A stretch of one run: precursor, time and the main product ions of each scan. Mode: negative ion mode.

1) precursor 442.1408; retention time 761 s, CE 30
Ion m/z | Intensity
61.9885 | 100
195.0490 | 3
202.0845 | 4
240.0853 | 3

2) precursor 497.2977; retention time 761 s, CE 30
Ion m/z | Intensity
61.9886 | 3
96.9602 | 60
98.9564 | 4
211.9241 | 2
283.8181 | 2
341.3348 | 2
421.8731 | 2
479.3402 | 4
485.2165 | 2
497.2955 | 100

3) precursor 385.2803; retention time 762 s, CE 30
Ion m/z | Intensity
68.0995 | 100
74.0252 | 16
113.1145 | 20
121.0300 | 40

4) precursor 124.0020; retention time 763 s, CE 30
Ion m/z | Intensity
60.2168 | 84
64.6933 | 72
92.8574 | 100
100.1984 | 76

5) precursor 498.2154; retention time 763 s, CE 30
Ion m/z | Intensity
61.9885 | 6
68.0331 | 12
68.0373 | 24
84.0093 | 100
96.9603 | 31
134.9208 | 5
149.9880 | 6
270.8320 | 5
450.7826 | 5

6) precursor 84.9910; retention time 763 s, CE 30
Ion m/z | Intensity
62.6782 | 92
70.6318 | 100

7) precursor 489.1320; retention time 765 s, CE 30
Ion m/z | Intensity
61.9885 | 25
109.9433 | 10
263.0696 | 15
343.0937 | 15
489.1318 | 100

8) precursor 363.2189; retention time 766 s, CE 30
Ion m/z | Intensity
99.9260 | 37
150.0700 | 14
158.9397 | 18
162.0686 | 82
177.0921 | 100
185.1194 | 59
202.9299 | 22
344.8694 | 25
345.2086 | 45
363.2191 | 74

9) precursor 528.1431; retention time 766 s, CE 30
Ion m/z | Intensity
61.9886 | 100
84.0095 | 69
96.9605 | 28
173.9438 | 14
383.4490 | 13
486.2279 | 14

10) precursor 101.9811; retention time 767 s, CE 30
Ion m/z | Intensity
56.1927 | 13
67.8351 | 20
67.8389 | 100
73.9415 | 10
92.6716 | 10
97.4412 | 45

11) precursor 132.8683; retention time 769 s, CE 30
Ion m/z | Intensity
65.1082 | 17
67.8658 | 43
67.8699 | 100
93.4737 | 18
97.4392 | 86
105.9009 | 19

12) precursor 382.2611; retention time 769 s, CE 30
Ion m/z | Intensity
61.9112 | 21
224.9382 | 20
314.2442 | 100
315.2550 | 25
336.2240 | 43
336.2592 | 43

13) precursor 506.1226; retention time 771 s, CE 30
Ion m/z | Intensity
61.9885 | 100
128.0942 | 4
155.8664 | 4
241.1967 | 4
241.2183 | 16
438.2656 | 8

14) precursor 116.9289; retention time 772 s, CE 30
Ion m/z | Intensity
87.5674 | 100

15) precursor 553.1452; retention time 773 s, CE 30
Ion m/z | Intensity
59.0289 | 7
181.1748 | 7
269.0407 | 7
327.3692 | 6
329.0611 | 10
333.7520 | 6
356.0670 | 7
367.0926 | 7
376.8727 | 6
387.1014 | 32
407.1083 | 8
482.2457 | 7
534.6384 | 6
553.1452 | 100

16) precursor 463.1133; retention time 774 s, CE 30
Ion m/z | Intensity
96.9601 | 2
149.0011 | 7
194.9891 | 100
463.1127 | 93

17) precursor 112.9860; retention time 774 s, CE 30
Ion m/z | Intensity
69.5269 | 100
75.9562 | 41
82.3259 | 45
97.4382 | 66
104.8422 | 45

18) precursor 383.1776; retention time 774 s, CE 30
Ion m/z | Intensity
90.0525 | 21
347.1996 | 100
365.2735 | 26

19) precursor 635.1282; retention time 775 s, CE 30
Ion m/z | Intensity
67.9076 | 31
251.0572 | 5
307.0392 | 7
311.0507 | 18
315.0239 | 6
327.0446 | 7
331.0576 | 18
335.0347 | 14
355.0405 | 34
371.0705 | 7
375.0464 | 30
395.0522 | 25
415.0574 | 24
435.0656 | 17
455.0708 | 16
475.0789 | 16
495.0856 | 23
515.0904 | 13
535.0984 | 10
555.1011 | 9
615.1215 | 10
635.1279 | 100

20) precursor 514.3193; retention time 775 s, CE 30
Ion m/z | Intensity
79.9577 | 32
124.0088 | 22
313.7498 | 24
325.2204 | 100

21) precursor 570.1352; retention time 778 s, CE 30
Ion m/z | Intensity
61.9886 | 100
79.9764 | 2
143.0198 | 2
164.9807 | 2
180.2276 | 2
386.1105 | 2
559.3260 | 2

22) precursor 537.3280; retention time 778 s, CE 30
Ion m/z | Intensity
68.0110 | 1
255.2351 | 1
537.3276 | 100

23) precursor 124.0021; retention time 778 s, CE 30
Ion m/z | Intensity
50.8538 | 100

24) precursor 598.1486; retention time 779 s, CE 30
Ion m/z | Intensity
61.9886 | 1
70.9965 | 4
91.0554 | 2
99.0276 | 14
119.0505 | 14
143.0177 | 9
145.0331 | 10
176.0279 | 3
276.0599 | 5
309.0411 | 3
310.0474 | 65
311.0503 | 5
322.0478 | 8
408.1161 | 5
414.1097 | 15
424.0981 | 2
442.1054 | 21
443.1098 | 2
526.1646 | 3
554.1585 | 20
555.1614 | 2
598.1481 | 100

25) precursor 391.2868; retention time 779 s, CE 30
Ion m/z | Intensity
373.2769 | 1
391.2868 | 100

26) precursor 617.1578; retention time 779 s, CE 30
Ion m/z | Intensity
76.0737 | 12
89.9695 | 12
163.8660 | 13
313.0474 | 18
373.0658 | 27
411.1031 | 15
431.1078 | 37
451.1144 | 37
471.1230 | 17
617.1535 | 100

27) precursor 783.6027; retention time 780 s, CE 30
Ion m/z | Intensity
391.2867 | 100
392.2900 | 13
409.2972 | 6
783.6035 | 8

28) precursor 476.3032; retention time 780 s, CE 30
Ion m/z | Intensity
61.9886 | 11
78.9593 | 2
84.0094 | 100
279.2342 | 11
433.3355 | 2

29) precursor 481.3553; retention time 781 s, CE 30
Ion m/z | Intensity
76.9063 | 2
78.9142 | 2
78.9594 | 4
89.0248 | 8
96.9603 | 3
126.9276 | 2
152.9965 | 11
173.0330 | 2
253.2198 | 3
395.2227 | 3
481.3566 | 100

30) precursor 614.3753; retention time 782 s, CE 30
Ion m/z | Intensity
61.9886 | 3
78.9595 | 3
79.9577 | 7
84.0094 | 5
106.9809 | 3
124.0081 | 6
140.0124 | 4
290.1085 | 4
457.8066 | 2
486.3687 | 2
614.3754 | 100

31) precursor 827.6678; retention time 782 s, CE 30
Ion m/z | Intensity
391.2868 | 100
392.2901 | 16
409.2974 | 10
827.6693 | 4

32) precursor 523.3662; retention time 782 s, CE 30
Ion m/z | Intensity
50.9003 | 4
57.0767 | 3
61.0230 | 4
67.9899 | 20
87.0400 | 4
96.9604 | 8
149.8730 | 3
465.2769 | 3
475.6890 | 3
505.3558 | 13
523.3713 | 100

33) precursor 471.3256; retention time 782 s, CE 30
Ion m/z | Intensity
61.9887 | 100
96.9605 | 99

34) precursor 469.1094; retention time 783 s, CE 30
Ion m/z | Intensity
61.9885 | 78
241.2190 | 100
326.2357 | 34

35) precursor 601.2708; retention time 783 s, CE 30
Ion m/z | Intensity
61.9886 | 6
67.9000 | 19
71.0140 | 4
79.9576 | 4
80.9654 | 27
94.9810 | 9
134.9757 | 3
143.1578 | 3
148.9915 | 5
164.9866 | 9
225.0080 | 20
236.8623 | 3
299.0454 | 5
421.3918 | 3
601.2700 | 100

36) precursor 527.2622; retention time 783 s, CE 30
Ion m/z | Intensity
51.0326 | 6
79.9578 | 30
80.9653 | 6
112.9860 | 28
134.1776 | 4
149.0621 | 13
229.0188 | 25
391.2865 | 60
409.2976 | 8
439.8290 | 4
459.2741 | 100
459.3335 | 7
460.2798 | 11
481.1830 | 8

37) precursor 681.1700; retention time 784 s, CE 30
Ion m/z | Intensity
64.0715 | 12
64.9171 | 11
146.0510 | 13
166.0644 | 14
258.2451 | 13
276.3447 | 13
297.0349 | 16
313.1333 | 15
316.1946 | 15
395.0863 | 14
417.0705 | 24
435.1056 | 15
475.1164 | 35
495.1205 | 48
499.3599 | 14
515.1280 | 23
555.1383 | 18
661.1803 | 14
681.1697 | 100

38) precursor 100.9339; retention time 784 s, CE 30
Ion m/z | Intensity
53.4101 | 28
89.9401 | 25
93.3148 | 28
95.1479 | 30
97.4357 | 52
97.4424 | 100

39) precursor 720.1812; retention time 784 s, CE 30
Ion m/z | Intensity
61.9886 | 43
84.0093 | 100
129.9528 | 8
158.9614 | 9
164.1314 | 10
198.8707 | 11
262.9664 | 9
298.2693 | 9
510.0694 | 10
555.1403 | 12

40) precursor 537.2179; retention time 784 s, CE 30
Ion m/z | Intensity
72.9226 | 3
74.0253 | 3
83.9774 | 3
96.9606 | 11
98.0023 | 3
109.9424 | 3
147.0448 | 4
164.0720 | 18
171.9777 | 4
217.1407 | 3
230.7646 | 4
365.0565 | 4
391.2864 | 6
445.2078 | 26
463.2169 | 100
464.2227 | 9
491.2135 | 23
537.2198 | 61

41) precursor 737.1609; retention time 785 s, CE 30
Ion m/z | Intensity
57.0347 | 22
59.0506 | 22
84.8949 | 18
88.1070 | 17
103.0402 | 29
205.7650 | 18
737.1588 | 100

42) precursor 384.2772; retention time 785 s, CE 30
Ion m/z | Intensity
152.0959 | 14
300.1213 | 14
316.2599 | 100
325.3748 | 15
331.0637 | 15

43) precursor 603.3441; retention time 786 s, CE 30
Ion m/z | Intensity
67.0251 | 9
78.9593 | 41
84.0091 | 8
99.0275 | 9
125.0014 | 14
143.0176 | 31
144.0209 | 8
152.9964 | 76
160.0203 | 19
180.0202 | 14
279.2341 | 88
280.2372 | 8
399.1186 | 8
433.2375 | 100
434.2390 | 12
457.1614 | 34
459.2561 | 34
460.2590 | 15
491.1463 | 20
507.2075 | 10
518.3312 | 17
557.1814 | 10

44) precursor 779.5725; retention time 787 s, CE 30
Ion m/z | Intensity
389.2709 | 100
390.2745 | 11
407.2815 | 13
779.5718 | 12

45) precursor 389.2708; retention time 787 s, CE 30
Ion m/z | Intensity
67.8816 | 1
389.2711 | 100

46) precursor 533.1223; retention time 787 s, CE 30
Ion m/z | Intensity
96.9607 | 24
99.1338 | 18
103.0407 | 33
111.8763 | 19
223.0179 | 22
223.2410 | 28
263.0305 | 28
387.0880 | 31
407.0918 | 100
533.1266 | 42

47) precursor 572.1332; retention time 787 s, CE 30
Ion m/z | Intensity
68.0797 | 4
68.0837 | 9
84.0094 | 100
301.0244 | 15
490.8871 | 2
496.9149 | 2

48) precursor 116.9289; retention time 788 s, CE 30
Ion m/z | Intensity
67.8565 | 100
70.2571 | 10
97.4395 | 53

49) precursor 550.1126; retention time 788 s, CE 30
Ion m/z | Intensity
61.9886 | 100
68.0476 | 8
68.0516 | 4
106.0087 | 2
533.9554 | 3

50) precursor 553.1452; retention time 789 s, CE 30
Ion m/z | Intensity
86.9968 | 32
96.1022 | 28
553.1470 | 100

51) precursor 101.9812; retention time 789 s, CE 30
Ion m/z | Intensity
57.9512 | 88
70.4696 | 100
84.7221 | 94
87.6244 | 80

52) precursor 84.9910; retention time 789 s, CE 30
Ion m/z | Intensity
53.6407 | 12
54.6098 | 12
58.9461 | 12
67.8778 | 100
72.4845 | 11

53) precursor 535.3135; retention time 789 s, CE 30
Ion m/z | Intensity
96.9602 | 3
227.9989 | 1
336.7057 | 1
505.2654 | 1
507.2094 | 1
535.3118 | 100

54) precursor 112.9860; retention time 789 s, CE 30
Ion m/z | Intensity
51.8065 | 90
55.9439 | 90
72.0882 | 95
72.7171 | 100
90.8180 | 84
94.2268 | 81

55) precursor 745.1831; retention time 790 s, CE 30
Ion m/z | Intensity
104.9045 | 12
160.0627 | 12
172.0674 | 10
226.2523 | 10
250.7833 | 10
324.3987 | 12
399.0837 | 14
419.0925 | 11
459.1057 | 13
539.1267 | 30
559.1331 | 44
745.1782 | 100

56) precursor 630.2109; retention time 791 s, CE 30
Ion m/z | Intensity
70.9965 | 4
99.0276 | 12
122.0378 | 4
135.0455 | 5
143.0178 | 6
309.0403 | 8
310.0459 | 16
322.0461 | 10
411.1051 | 11
426.1284 | 15
451.1357 | 4
460.1163 | 50
461.1194 | 5
469.1473 | 8
484.1706 | 9
518.1584 | 8
540.1429 | 9
572.1688 | 100
573.1701 | 15
580.1763 | 6
612.2015 | 5
630.2102 | 67

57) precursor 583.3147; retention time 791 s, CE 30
Ion m/z | Intensity
59.0140 | 4
110.0997 | 4
134.1329 | 4
203.1823 | 5
253.0937 | 19
257.2286 | 9
301.2188 | 100
302.2220 | 10

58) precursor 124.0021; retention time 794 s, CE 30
Ion m/z | Intensity
67.8769 | 32
67.8807 | 100
69.5148 | 14
97.4366 | 34
97.4430 | 32

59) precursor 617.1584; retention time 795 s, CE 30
Ion m/z | Intensity
102.9887 | 99
502.9685 | 93
576.4333 | 100

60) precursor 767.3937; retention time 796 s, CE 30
Ion m/z | Intensity
112.9860 | 100

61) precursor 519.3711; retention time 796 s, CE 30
Ion m/z | Intensity
78.9592 | 30
84.0095 | 32
122.0870 | 27
255.2346 | 100
452.2781 | 64

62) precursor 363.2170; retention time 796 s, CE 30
Ion m/z | Intensity
67.8902 | 48
99.9259 | 9
103.0111 | 5
185.1183 | 34
195.1399 | 6
202.9292 | 9
277.2184 | 18
295.2286 | 100
296.2350 | 6
363.2161 | 85

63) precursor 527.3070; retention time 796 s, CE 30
Ion m/z | Intensity
67.9173 | 18
79.9576 | 27
84.0095 | 4
112.9859 | 3
149.0612 | 9
165.0565 | 3
191.8509 | 2
229.0190 | 23
389.8285 | 3
448.9345 | 2
527.3065 | 100

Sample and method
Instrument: Thermo Scientific Q Exactive Plus
